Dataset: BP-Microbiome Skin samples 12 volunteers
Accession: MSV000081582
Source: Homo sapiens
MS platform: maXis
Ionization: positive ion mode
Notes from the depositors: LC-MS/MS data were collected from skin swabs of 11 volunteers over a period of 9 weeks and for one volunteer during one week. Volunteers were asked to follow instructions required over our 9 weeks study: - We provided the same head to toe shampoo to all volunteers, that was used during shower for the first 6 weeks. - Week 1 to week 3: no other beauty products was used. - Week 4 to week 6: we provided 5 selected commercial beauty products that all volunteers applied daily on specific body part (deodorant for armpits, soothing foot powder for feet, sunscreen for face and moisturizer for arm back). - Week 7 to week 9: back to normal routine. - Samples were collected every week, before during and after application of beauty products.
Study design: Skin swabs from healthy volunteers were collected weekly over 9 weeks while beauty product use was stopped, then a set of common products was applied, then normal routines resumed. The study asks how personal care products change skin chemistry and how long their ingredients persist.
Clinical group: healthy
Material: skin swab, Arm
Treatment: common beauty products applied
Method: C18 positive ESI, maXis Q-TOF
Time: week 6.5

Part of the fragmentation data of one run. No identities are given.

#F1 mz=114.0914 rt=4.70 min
103.5090 (191)
114.0932 (1000)

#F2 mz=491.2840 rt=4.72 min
106.0525 (197)
127.0707 (211)
145.1007 (191)
189.1158 (194)
225.1627 (171)
241.1667 (214)
253.1957 (207)
271.0822 (191)
285.1813 (204)
316.6658 (174)
327.2272 (171)
341.1818 (181)
342.8473 (243)
349.0294 (174)
361.2796 (168)
385.1372 (178)
425.2451 (214)
471.2150 (204)
487.2500 (234)
489.0602 (174)
489.2534 (171)
491.2859 (1000)

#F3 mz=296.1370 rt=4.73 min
107.0847 (88)
111.0772 (105)
121.0660 (130)
131.0818 (125)
133.0808 (145)
165.0688 (98)
179.0798 (98)
183.0789 (260)
199.0683 (179)
210.0623 (125)
210.9536 (127)
211.0756 (1000)
212.0736 (277)
237.0844 (103)
251.1658 (108)
259.2031 (105)
265.0932 (137)
277.1249 (91)
277.2109 (130)
279.2236 (127)
279.9815 (140)
296.1381 (108)

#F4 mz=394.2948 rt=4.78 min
104.0704 (1000)
157.0992 (301)
165.1302 (248)
209.1243 (314)
211.8412 (431)
281.0306 (333)
291.1818 (431)
297.1690 (261)
309.2074 (281)
321.1891 (418)
341.2446 (340)
351.2319 (268)
357.1956 (373)
357.2220 (307)
374.2106 (281)
375.1148 (301)
375.2227 (242)
377.3320 (242)
378.0583 (255)
379.3001 (274)
392.2196 (288)
394.2958 (915)

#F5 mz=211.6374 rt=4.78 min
107.0561 (391)
123.0428 (469)
149.0599 (452)
195.1232 (1000)
199.7929 (183)
200.1274 (557)
209.1387 (548)

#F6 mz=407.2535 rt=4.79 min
87.0426 (56)
93.0692 (57)
99.0440 (60)
107.0828 (67)
113.0618 (60)
115.0368 (116)
121.0370 (94)
121.1002 (93)
125.0576 (65)
127.0776 (65)
130.1640 (63)
139.0483 (395)
173.1522 (68)
178.0511 (61)
199.0826 (56)
215.1729 (72)
223.2039 (63)
224.2035 (58)
327.2779 (59)
400.8971 (75)
405.2618 (91)
407.2526 (1000)

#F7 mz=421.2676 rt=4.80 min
96.0616 (281)
122.0701 (204)
137.1315 (255)
139.0494 (434)
140.0549 (264)
161.0153 (238)
178.1660 (226)
216.1275 (226)
229.1599 (183)
293.1390 (208)
298.1396 (251)
302.1485 (208)
307.2055 (264)
355.2521 (247)
360.2191 (217)
367.2596 (247)
384.1279 (247)
387.2394 (289)
419.2082 (328)
419.2415 (192)
419.2709 (277)
421.2685 (1000)

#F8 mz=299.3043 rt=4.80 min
97.0618 (137)
129.9872 (109)
148.1144 (134)
148.1338 (46)
157.0842 (56)
163.8122 (74)
165.0230 (79)
183.1787 (102)
204.8856 (88)
227.0732 (97)
239.2291 (58)
240.2308 (1000)
241.2337 (120)
249.3013 (58)
254.2536 (162)
258.2473 (93)
263.1905 (60)
279.1409 (132)
283.1776 (95)
283.2612 (169)

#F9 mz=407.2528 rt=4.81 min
95.0856 (59)
98.9076 (69)
110.1052 (87)
115.0426 (53)
121.0400 (95)
135.1160 (55)
139.0498 (345)
140.0501 (73)
156.1587 (67)
167.0697 (57)
193.1281 (65)
215.1817 (58)
236.9959 (59)
249.1444 (66)
251.2449 (67)
252.2006 (55)
306.8455 (58)
313.7122 (54)
328.9164 (52)
405.2325 (86)
405.3315 (54)
407.2523 (1000)

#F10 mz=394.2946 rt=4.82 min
104.0691 (268)
136.1416 (140)
163.1158 (194)
165.0485 (106)
187.1117 (145)
207.1397 (113)
227.0492 (111)
229.1930 (113)
263.2067 (157)
265.0677 (199)
277.9764 (123)
283.0572 (103)
293.1799 (101)
317.0413 (101)
330.2734 (160)
338.7704 (145)
357.1807 (123)
361.2007 (111)
377.2741 (177)
378.1976 (115)
383.1078 (103)
394.2935 (1000)

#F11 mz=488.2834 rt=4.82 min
90.9791 (543)
121.0706 (440)
133.0856 (431)
135.1229 (552)
203.0657 (500)
213.1162 (612)
217.1341 (535)
224.1618 (543)
245.1338 (767)
279.1642 (466)
283.1731 (689)
285.1615 (457)
307.1520 (440)
339.2316 (466)
360.1814 (543)
433.3143 (440)
449.1104 (569)
453.3321 (836)
454.2521 (1000)
455.2696 (474)
460.1264 (440)
471.2891 (440)

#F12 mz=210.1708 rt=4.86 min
100.0988 (1000)
149.0570 (757)
163.0726 (472)
169.9884 (90)
175.0960 (340)
175.1538 (528)
188.9735 (326)
189.1375 (326)
190.8583 (194)
193.1584 (271)

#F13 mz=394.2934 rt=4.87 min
104.0729 (1000)
109.1062 (494)
121.0405 (396)
123.0869 (417)
135.1206 (291)
137.0943 (385)
139.0494 (280)
154.9314 (324)
167.1082 (258)
173.1051 (313)
185.1345 (253)
189.1266 (286)
214.0982 (330)
221.1450 (264)
239.1614 (291)
286.1963 (390)
290.2496 (324)
307.1484 (264)
319.2183 (385)
360.2039 (302)
375.2188 (280)
394.2966 (445)

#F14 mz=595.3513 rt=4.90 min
178.0625 (349)
191.0671 (364)
231.1244 (357)
232.1003 (372)
251.1283 (364)
262.2142 (434)
267.1487 (520)
283.1675 (542)
300.8092 (465)
303.0891 (372)
351.1610 (457)
400.1928 (388)
409.2470 (403)
491.2530 (380)
492.2714 (357)
537.2834 (434)
543.3367 (419)
561.3752 (403)
565.7831 (426)
575.3704 (364)
592.3842 (388)
595.3452 (1000)

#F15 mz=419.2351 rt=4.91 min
139.0527 (1000)
140.0545 (487)
161.8083 (310)
171.1334 (285)
175.1354 (405)
231.1564 (291)
243.1561 (367)
245.1223 (291)
251.2323 (285)
258.9474 (323)
259.1266 (304)
265.2068 (329)
291.1919 (291)
323.2338 (424)
336.6952 (437)
340.1292 (272)
345.1890 (272)
371.1442 (418)
390.2182 (374)
402.9016 (367)
412.1154 (285)
417.2466 (297)

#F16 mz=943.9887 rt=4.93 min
117.0814 (416)
177.0903 (383)
245.1192 (370)
256.0095 (344)
303.2760 (305)
329.2120 (370)
369.1287 (422)
403.0812 (344)
451.2994 (344)
459.1461 (357)
499.0962 (396)
532.6533 (312)
535.1658 (403)
561.2104 (305)
575.2560 (318)
754.7028 (442)
773.7612 (474)
785.3227 (338)
842.6144 (318)
854.3113 (331)
941.1835 (351)
943.9992 (1000)

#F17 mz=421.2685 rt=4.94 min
82.9450 (318)
95.0860 (280)
121.0465 (382)
139.0488 (586)
140.0522 (299)
144.1064 (452)
181.9404 (331)
195.1028 (363)
203.1393 (312)
217.1194 (376)
235.1327 (350)
269.1842 (274)
273.0630 (325)
274.2568 (350)
292.1935 (338)
328.1920 (306)
371.2017 (274)
381.2034 (274)
400.1331 (318)
410.1766 (369)
419.2310 (388)
421.2686 (1000)

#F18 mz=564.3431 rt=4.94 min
125.1176 (507)
133.0833 (340)
158.0699 (347)
187.1089 (410)
213.1074 (361)
217.0901 (347)
223.1124 (417)
251.1346 (340)
255.1356 (326)
265.1485 (333)
278.2117 (410)
339.2095 (368)
386.1213 (403)
386.9343 (486)
391.2359 (396)
396.9820 (354)
398.9212 (444)
401.2274 (521)
527.3535 (333)
528.3264 (396)
543.3414 (375)
561.3411 (1000)

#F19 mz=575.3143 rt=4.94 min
125.0976 (408)
181.0887 (497)
211.1646 (401)
220.1469 (510)
223.1420 (354)
231.1141 (361)
259.1298 (388)
265.1000 (449)
291.1987 (354)
339.7296 (564)
365.1900 (354)
423.1369 (361)
457.2567 (367)
477.2285 (415)
519.2860 (374)
519.7029 (354)
541.3055 (388)
556.7689 (442)
572.3987 (401)
573.3021 (497)
573.6979 (367)
575.3147 (1000)

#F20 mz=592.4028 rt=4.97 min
183.1330 (491)
197.1353 (449)
219.0541 (576)
227.1292 (491)
245.0322 (525)
245.1329 (1000)
251.8157 (636)
277.1691 (441)
285.8334 (517)
292.1665 (449)
297.2308 (491)
320.1960 (432)
335.1833 (568)
338.2694 (466)
351.2527 (449)
368.2281 (407)
400.2368 (415)
509.3500 (517)
539.3475 (441)
573.3675 (619)
574.3651 (500)
590.3599 (441)

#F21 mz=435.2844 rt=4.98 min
97.1029 (54)
111.0830 (99)
118.0924 (64)
121.0399 (57)
139.0507 (360)
139.1141 (55)
140.0520 (96)
177.1856 (44)
234.0701 (48)
241.1825 (52)
244.1057 (68)
252.1185 (55)
267.1659 (53)
281.2440 (65)
305.2283 (51)
398.2625 (48)
401.4147 (60)
417.2777 (79)
418.3132 (58)
419.2041 (51)
433.3061 (63)
435.2857 (1000)

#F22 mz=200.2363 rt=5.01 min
99.1014 (38)
102.9515 (385)
152.9607 (391)
176.1102 (192)
176.9712 (218)
182.1416 (353)
189.0965 (385)
195.0306 (321)
200.2332 (1000)

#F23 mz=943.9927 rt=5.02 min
150.0976 (739)
279.0976 (623)
283.1741 (841)
285.9743 (609)
319.1472 (1000)
320.9218 (942)
379.1567 (609)
385.1296 (594)
453.2482 (638)
455.2693 (609)
475.1678 (667)
515.7538 (580)
556.8531 (609)
563.3362 (696)
568.3677 (667)
580.3497 (681)
589.3060 (609)
596.3000 (594)
631.2145 (754)
677.2603 (594)
895.5578 (609)
914.3595 (594)

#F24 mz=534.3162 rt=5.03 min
89.0628 (988)
139.0728 (1000)
139.1080 (735)
169.1031 (975)
205.1246 (709)
227.1240 (696)
229.0665 (608)
245.9727 (823)
261.9760 (620)
263.9973 (823)
275.1991 (633)
325.1952 (696)
335.2085 (633)
351.1162 (570)
421.2537 (570)
453.2313 (633)
489.3029 (798)
499.2750 (696)
507.2340 (836)
513.1567 (595)
531.3051 (735)
532.3365 (811)

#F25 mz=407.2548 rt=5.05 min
121.0158 (141)
121.0443 (356)
122.0437 (109)
129.0528 (122)
137.0966 (113)
165.0868 (116)
210.0712 (109)
231.0536 (104)
238.1142 (109)
281.1039 (109)
341.9904 (113)
347.1826 (109)
350.3568 (138)
353.2540 (109)
360.1586 (107)
389.2438 (385)
390.2435 (141)
392.4164 (134)
399.2230 (138)
405.1501 (113)
405.2633 (179)
407.2527 (1000)

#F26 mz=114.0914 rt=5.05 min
113.0216 (202)
113.9237 (103)
114.0924 (1000)
114.1176 (278)

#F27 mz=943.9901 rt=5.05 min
165.9845 (359)
208.0677 (367)
280.1681 (367)
297.0627 (336)
397.6714 (438)
413.0643 (445)
421.1844 (516)
449.1439 (352)
472.0054 (375)
491.2045 (414)
493.2112 (352)
496.1736 (391)
508.2196 (414)
540.2688 (391)
563.7374 (367)
591.3734 (461)
623.1743 (391)
629.3580 (445)
730.9880 (336)
815.3248 (500)
841.1204 (398)
943.9877 (1000)

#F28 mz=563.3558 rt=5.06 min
117.0706 (488)
125.0921 (402)
133.0809 (504)
143.0701 (378)
157.1166 (378)
165.0536 (402)
169.1109 (378)
177.0850 (527)
193.1474 (520)
194.1682 (417)
207.1311 (402)
369.1897 (402)
387.1924 (472)
389.1624 (512)
443.0599 (425)
449.0638 (433)
481.1624 (402)
528.3309 (441)
543.3275 (417)
544.3242 (457)
561.3249 (685)
561.3563 (1000)

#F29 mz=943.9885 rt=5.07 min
139.1081 (478)
155.0701 (504)
167.0723 (451)
197.1157 (469)
331.1158 (513)
357.2183 (584)
390.9137 (504)
446.2083 (469)
453.1892 (451)
583.0975 (469)
656.8574 (522)
662.4380 (566)
759.4673 (451)
789.5180 (496)
795.2819 (451)
796.4652 (469)
820.7723 (451)
862.4249 (469)
893.8876 (566)
906.5444 (460)
916.4353 (460)
943.9837 (1000)

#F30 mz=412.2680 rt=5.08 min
90.0920 (602)
106.0731 (500)
109.0813 (472)
127.1113 (1000)
201.1496 (389)
201.9003 (519)
205.1219 (556)
212.1394 (435)
223.1600 (398)
252.1659 (444)
268.8191 (481)
293.1697 (481)
295.3351 (343)
302.9128 (463)
341.2521 (417)
350.9042 (296)
352.2125 (324)
359.2125 (500)
389.2328 (454)
395.2295 (472)
395.2769 (361)
410.2090 (528)

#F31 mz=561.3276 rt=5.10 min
97.1061 (522)
133.0834 (420)
143.1067 (841)
171.1009 (457)
177.1354 (515)
187.1118 (515)
189.1102 (449)
208.1052 (420)
227.1270 (1000)
249.1540 (464)
277.1849 (507)
296.9773 (471)
335.2234 (558)
355.2198 (572)
365.2397 (442)
383.2130 (442)
389.1942 (427)
485.2793 (587)
487.2564 (572)
533.2916 (478)
543.3190 (667)
561.3360 (500)

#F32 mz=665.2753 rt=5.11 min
163.0752 (548)
191.0728 (764)
257.1433 (667)
271.1383 (624)
277.1849 (710)
333.0467 (635)
369.1824 (516)
372.0412 (559)
442.3283 (581)
448.1548 (506)
453.2445 (506)
492.1968 (538)
494.2276 (548)
550.3102 (538)
593.2124 (506)
627.1562 (764)
629.4384 (527)
631.3450 (1000)
662.4177 (548)
662.5150 (699)
663.1138 (688)
663.3359 (893)

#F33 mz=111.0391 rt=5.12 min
87.0019 (954)
88.0210 (846)
97.0305 (1000)
99.0105 (385)

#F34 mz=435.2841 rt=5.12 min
121.0335 (274)
161.1340 (311)
180.1325 (274)
199.0183 (281)
207.0655 (384)
223.1809 (274)
232.1521 (268)
234.9075 (360)
245.0573 (262)
262.1083 (311)
272.0459 (256)
319.7872 (348)
348.8964 (384)
354.2527 (366)
361.2728 (287)
384.9625 (281)
411.1076 (287)
416.2831 (390)
433.2112 (299)
433.2444 (274)
433.2785 (268)
435.2803 (1000)

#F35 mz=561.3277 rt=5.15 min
203.1253 (516)
217.1458 (667)
243.1439 (527)
247.0903 (667)
304.0695 (645)
320.1142 (548)
338.1122 (645)
371.2057 (645)
421.1480 (548)
461.2573 (613)
491.2929 (581)
494.6651 (559)
498.4926 (570)
519.0009 (667)
523.3577 (602)
527.2671 (559)
540.5049 (677)
541.3694 (591)
543.3093 (688)
558.3229 (656)
559.3708 (871)
561.3325 (1000)

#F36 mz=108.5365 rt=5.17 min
86.5037 (394)
98.5144 (1000)

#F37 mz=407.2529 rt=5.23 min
87.0463 (163)
95.0893 (138)
115.0340 (138)
121.0392 (221)
122.0443 (136)
137.0943 (121)
169.1187 (103)
176.9396 (116)
210.9278 (121)
223.1302 (156)
229.1810 (123)
238.1603 (163)
240.0970 (138)
247.1653 (112)
322.3659 (132)
332.1365 (107)
339.2902 (114)
368.1478 (116)
389.2398 (384)
389.2842 (103)
402.1200 (125)
407.2536 (1000)

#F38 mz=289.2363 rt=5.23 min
96.0948 (412)
97.1037 (641)
99.0796 (290)
111.1129 (359)
135.1183 (550)
137.0943 (328)
139.1104 (1000)
139.1526 (412)
158.0424 (641)
165.1280 (267)
169.1187 (397)
183.1303 (267)
185.1021 (321)
186.0309 (466)
193.1972 (420)
207.2160 (573)
217.1956 (168)
218.1987 (489)
235.2083 (496)
270.2126 (397)
272.8693 (389)
287.2668 (344)

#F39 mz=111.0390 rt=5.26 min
97.0304 (292)
98.5105 (1000)
99.0499 (150)
99.5293 (410)

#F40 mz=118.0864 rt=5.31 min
102.0540 (205)
118.0868 (1000)

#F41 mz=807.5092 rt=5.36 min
126.0493 (44)
268.2597 (37)
269.2605 (32)
290.2448 (71)
335.3035 (106)
336.3101 (55)
371.3225 (64)
393.3091 (1000)
394.3129 (267)

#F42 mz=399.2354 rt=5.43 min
88.9579 (353)
158.1025 (373)
210.8963 (280)
255.1771 (293)
270.1409 (280)
290.1788 (280)
307.6890 (453)
323.1590 (260)
336.2470 (267)
342.2078 (240)
364.8333 (307)
367.2498 (347)
379.1611 (300)
380.2496 (293)
380.3000 (247)
381.9960 (440)
382.1903 (273)
382.3030 (253)
383.3376 (260)
384.2685 (420)
397.1765 (407)
399.2354 (1000)

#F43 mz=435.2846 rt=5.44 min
93.0443 (323)
111.0774 (372)
120.0862 (284)
132.9871 (262)
139.0495 (279)
141.1200 (328)
157.0843 (656)
198.1330 (394)
223.1244 (273)
229.1931 (268)
233.0737 (317)
255.0913 (268)
260.1583 (323)
279.1943 (295)
279.2408 (301)
361.2350 (279)
379.1804 (339)
402.2478 (328)
417.2682 (295)
419.3143 (268)
433.2318 (628)
435.2905 (1000)

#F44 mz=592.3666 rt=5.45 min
125.1155 (515)
126.1003 (433)
133.0673 (381)
149.0960 (403)
172.1049 (396)
223.1808 (396)
227.1242 (418)
235.0628 (433)
239.0848 (478)
249.1163 (388)
295.1405 (463)
325.2780 (478)
346.0097 (403)
377.1933 (425)
403.2253 (403)
405.1837 (463)
405.2677 (620)
421.2624 (589)
444.2788 (463)
503.2176 (403)
541.3419 (396)
557.3275 (1000)

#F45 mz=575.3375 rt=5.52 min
95.0821 (563)
99.0420 (591)
111.0396 (518)
155.1097 (600)
171.0372 (627)
171.1048 (509)
193.1198 (527)
205.0849 (563)
216.1100 (555)
227.1481 (527)
261.1466 (563)
277.1815 (500)
315.1610 (500)
343.2270 (500)
387.2395 (563)
388.2495 (536)
397.2198 (555)
475.2894 (500)
479.1327 (536)
515.3209 (518)
538.3486 (500)
539.3195 (1000)

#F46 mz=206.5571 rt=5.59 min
105.0331 (497)
106.0363 (322)
107.0397 (249)
124.9977 (96)
146.9652 (243)
160.9885 (1000)
179.0017 (576)
189.1924 (124)
195.0087 (288)
195.0470 (729)
197.0136 (316)
197.0433 (226)
197.1438 (226)
204.0517 (316)

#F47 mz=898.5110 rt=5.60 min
149.0641 (238)
150.0588 (222)
211.1216 (205)
235.2428 (267)
267.0556 (296)
284.1881 (932)
285.2023 (176)
286.2010 (179)
289.1503 (254)
301.2157 (840)
306.1740 (169)
314.2009 (290)
315.1236 (244)
316.1982 (280)
331.2254 (166)
332.1490 (1000)
333.1511 (189)
337.1051 (274)
582.3397 (169)
619.2188 (727)
895.5652 (205)
898.5107 (169)

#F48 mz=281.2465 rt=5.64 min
95.0879 (913)
111.1192 (957)
121.1274 (928)
122.0613 (841)
127.1135 (652)
129.0009 (565)
134.1035 (898)
139.1127 (667)
149.0206 (652)
173.1208 (1000)
175.1512 (1000)
178.0891 (985)
181.1557 (870)
184.1783 (594)
192.0026 (928)
193.1557 (594)
196.1845 (753)
205.0791 (812)
205.1930 (623)
246.2223 (652)
264.2882 (841)
281.2440 (609)

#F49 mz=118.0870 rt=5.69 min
99.9582 (323)
118.0861 (1000)

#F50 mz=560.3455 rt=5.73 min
109.1020 (632)
113.0977 (790)
161.0354 (724)
173.0946 (684)
175.1117 (868)
183.1041 (790)
211.1733 (987)
227.1360 (750)
228.9131 (711)
241.1485 (711)
257.1718 (605)
277.1748 (1000)
283.3248 (724)
336.2175 (645)
345.2195 (671)
358.1430 (763)
359.2236 (790)
369.1478 (698)
369.2471 (619)
391.2674 (724)
498.0974 (698)
557.3084 (645)

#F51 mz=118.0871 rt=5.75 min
89.1059 (343)
99.0182 (356)
118.0881 (1000)

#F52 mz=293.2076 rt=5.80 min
95.0879 (180)
115.0809 (167)
122.0744 (138)
140.1415 (151)
144.9955 (151)
147.1120 (167)
151.1100 (118)
159.1163 (138)
161.0934 (190)
162.1169 (161)
165.1200 (118)
195.0862 (111)
219.1717 (128)
231.2077 (121)
235.2059 (121)
245.0912 (180)
248.1162 (210)
250.9393 (131)
257.2101 (161)
269.0211 (125)
277.2145 (223)
293.2088 (1000)

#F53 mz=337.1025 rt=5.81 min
93.0691 (156)
95.0821 (198)
127.1157 (172)
179.0693 (202)
181.0620 (168)
222.0831 (164)
238.1510 (183)
267.0878 (198)
268.9396 (214)
297.2341 (191)
303.2489 (206)
313.8248 (172)
318.2990 (206)
323.1837 (99)
332.2343 (187)
334.9611 (214)
335.2110 (168)
335.2813 (46)
337.1041 (1000)

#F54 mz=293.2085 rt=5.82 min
105.0742 (429)
107.0910 (952)
123.0780 (936)
130.0801 (794)
151.1120 (905)
152.1111 (730)
165.1276 (952)
177.1273 (714)
179.1384 (873)
181.8734 (270)
199.0881 (95)
234.0822 (175)
234.1917 (619)
254.9355 (889)
271.1413 (1000)
275.1991 (524)
277.1847 (1000)

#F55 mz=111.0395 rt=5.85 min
74.9788 (250)
88.5214 (338)
97.0264 (88)
98.5143 (838)
98.5993 (88)
99.0142 (561)
99.5173 (358)
99.5345 (1000)
101.8150 (41)
108.5399 (567)

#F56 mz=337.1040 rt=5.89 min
143.1034 (44)
262.0532 (217)
270.2419 (256)
293.2172 (228)
318.1465 (211)
335.1794 (78)
337.1042 (1000)

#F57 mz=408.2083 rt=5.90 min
115.1108 (128)
135.0859 (136)
149.1250 (194)
185.0750 (139)
195.1500 (158)
202.0301 (153)
219.1717 (136)
229.1929 (183)
255.1736 (147)
279.9751 (164)
280.9039 (167)
297.1964 (108)
311.2276 (114)
314.2087 (108)
320.0855 (114)
327.2499 (1000)
327.8031 (114)
327.8751 (131)
328.2531 (225)
328.3171 (158)
374.1989 (103)
374.8684 (106)

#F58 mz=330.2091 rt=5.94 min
99.0836 (305)
149.0588 (1000)
150.0612 (364)
150.0782 (166)
163.1488 (318)
170.9567 (351)
171.0139 (404)
185.1184 (166)
231.9642 (271)
240.2372 (576)
250.0679 (271)
261.2141 (298)
268.2621 (444)
277.2742 (232)
279.2374 (437)
294.2497 (318)
297.2377 (311)
313.1879 (292)
313.2653 (258)

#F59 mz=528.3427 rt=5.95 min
90.9754 (667)
101.0643 (727)
133.0971 (651)
149.1299 (924)
157.0992 (682)
177.0877 (682)
193.1171 (985)
215.1876 (955)
283.1777 (667)
293.2072 (955)
332.2598 (651)
365.2206 (758)
376.3018 (818)
404.4955 (651)
411.0751 (758)
421.2214 (712)
423.1821 (651)
425.2006 (1000)
467.2038 (758)
473.2072 (894)
491.3660 (909)
493.3793 (682)

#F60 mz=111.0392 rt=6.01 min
96.0110 (1000)
99.0104 (591)
109.0377 (636)

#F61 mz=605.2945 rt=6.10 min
171.1075 (113)
195.0640 (127)
215.0592 (131)
224.1261 (124)
227.1224 (113)
232.1277 (144)
290.1007 (133)
294.2122 (124)
303.1723 (127)
327.0227 (118)
353.2430 (116)
440.2318 (151)
485.3362 (131)
485.3638 (151)
486.3503 (144)
518.3082 (224)
525.3470 (147)
526.3453 (133)
571.3388 (156)
587.3921 (116)
589.3788 (129)
605.2968 (1000)

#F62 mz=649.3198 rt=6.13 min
140.0639 (556)
163.1132 (598)
189.1157 (496)
200.9635 (444)
207.1483 (504)
227.1990 (444)
262.9261 (513)
269.9316 (427)
271.1513 (436)
281.1940 (504)
285.0440 (427)
305.1380 (410)
307.0997 (419)
309.1977 (547)
365.1639 (513)
445.3015 (573)
501.1947 (427)
521.2722 (419)
579.1964 (461)
623.0801 (461)
627.3948 (419)
649.3240 (1000)

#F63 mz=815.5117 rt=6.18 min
184.0757 (559)
189.1210 (532)
287.2599 (450)
344.3325 (567)
349.1572 (577)
369.3195 (432)
385.1843 (459)
393.2437 (496)
465.2018 (469)
495.2795 (487)
509.3047 (469)
510.3281 (423)
537.2971 (459)
542.2852 (504)
615.3530 (478)
642.3712 (441)
682.1788 (441)
701.4832 (496)
705.8232 (478)
718.5118 (1000)
719.5414 (847)
781.9667 (423)
